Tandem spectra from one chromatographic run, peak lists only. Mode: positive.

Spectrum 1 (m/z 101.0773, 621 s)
# Product m/z,height
84.0885,1000

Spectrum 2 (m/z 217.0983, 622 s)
# Product m/z,height
80.9476,1000
90.9776,870
160.0874,260
144.0853,247
173.9898,240
148.9390,219
138.0713,178
125.0696,137
179.1216,116

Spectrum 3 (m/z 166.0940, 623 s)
# Product m/z,height
124.0873,1000
125.0775,118
107.0581,61
148.0908,55
83.0604,43
149.0654,41
126.1024,40
84.0406,36
124.0620,36
126.0624,30
135.0895,30

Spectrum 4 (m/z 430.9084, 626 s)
# Product m/z,height
226.9526,1000
429.2787,471
428.2997,264
158.9619,244
90.9754,194
429.2326,149
227.9603,97
216.0331,76
135.0040,60
202.9748,56
362.9395,56
371.2474,56
365.1395,54
365.0090,52
250.0521,50
293.9075,50
233.0511,48
245.0415,48
107.0894,47
226.9163,45
319.0620,45
429.3735,45
198.1187,43
193.1109,39
255.0593,39
264.0950,39
203.1077,37
152.9607,35

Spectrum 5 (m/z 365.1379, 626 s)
# Product m/z,height
365.1383,1000
226.9529,277
90.9757,208
158.9636,186
363.1696,46
227.9523,28
162.0160,26
235.0938,24
298.9699,22
320.8790,21
113.0615,18
209.0792,18
182.0885,18
363.2390,18
133.1066,17
363.0711,17
149.0955,16
147.9976,16
139.0733,15
251.1040,15
305.1818,15
159.9650,14
250.0961,14
162.9962,14
171.0217,13
243.0972,13
261.0557,13
264.1204,13

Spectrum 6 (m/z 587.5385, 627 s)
# Product m/z,height
587.5459,1000
226.9516,120
196.9795,111
363.9897,92
585.5265,83
215.1543,81
391.9052,79
565.3997,78
195.9702,72
376.4449,65
542.8647,61
159.1426,59
383.0079,59
584.3373,57
585.9163,57
567.6600,55
87.0485,54
253.0471,54
255.0609,54
263.9550,54
389.9296,54
413.9585,54
168.9841,52
585.3562,52
247.0910,50
448.9593,50
585.4108,50
296.9238,48

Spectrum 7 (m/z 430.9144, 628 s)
# Product m/z,height
226.9499,1000
429.2833,414
428.3070,268
227.9575,148
90.9770,139
158.9650,125
429.2219,103
227.1231,70
216.1031,56
294.9430,50
297.1237,45
128.9516,43
165.0701,43
319.0483,43
229.9639,42
227.8974,40
274.9077,40
413.3919,40
428.1986,38
133.1010,37
300.0792,37
200.9557,35
299.1552,35
189.0370,33
262.9914,33
393.1648,33
428.2640,31
273.9904,30

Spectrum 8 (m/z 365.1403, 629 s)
# Product m/z,height
365.1375,1000
226.9521,239
158.9646,158
90.9764,120
298.9729,44
227.9499,33
363.1679,33
230.9843,27
163.0012,27
147.0140,26
173.9981,25
363.2113,24
297.2429,23
362.1990,23
306.1255,20
309.9104,20
363.2726,20
163.9958,18
193.0821,18
243.0967,18
90.9519,17
170.0333,16
177.0946,16
92.9773,15
176.9777,15
209.0790,15
217.0032,15
253.9292,15

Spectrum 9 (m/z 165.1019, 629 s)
# Product m/z,height
124.0869,1000
148.0871,86
147.0959,85
125.0739,76
149.0888,57
84.0461,43
136.0793,39
147.0571,31
80.9449,30
122.0733,30
107.0592,22
83.0593,21
123.0915,21

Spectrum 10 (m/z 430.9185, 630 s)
# Product m/z,height
226.9519,1000
429.2797,363
90.9767,277
429.3159,124
428.3079,91
158.9649,88
429.2209,60
315.1871,57
331.0803,57
362.9221,57
149.0983,54
87.9753,43
150.9806,42
159.9700,42
306.1386,42
221.1156,40
415.2878,39
184.0714,37
172.0854,36
224.9350,36
294.9564,36
216.9091,34
297.1036,34
298.0862,34
176.9740,33
227.9572,33
177.0973,31
236.0245,31

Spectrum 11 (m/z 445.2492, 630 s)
# Product m/z,height
443.3352,1000
331.9487,227
195.9739,199
443.1920,168
90.9773,154
303.1576,115
399.2351,106
233.9999,101
301.0142,101
340.8529,92
389.1635,92
310.0351,90
442.3000,90
188.8647,87
416.9775,84
183.0675,81
399.0976,81
212.0144,78
372.2349,78
443.1104,78
443.1591,78
263.9718,76
440.2574,76
443.2368,76
107.9696,73
190.0214,73
137.0581,70
140.0721,70

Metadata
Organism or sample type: Homo sapiens
Acquired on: impact
Time: day 18
Extract: ethanol-water (9:1)
Clinical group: healthy
Material: feces
Method: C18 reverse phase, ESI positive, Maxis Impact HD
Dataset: Malawi Legume Study
Tags: Stool, metabolomics
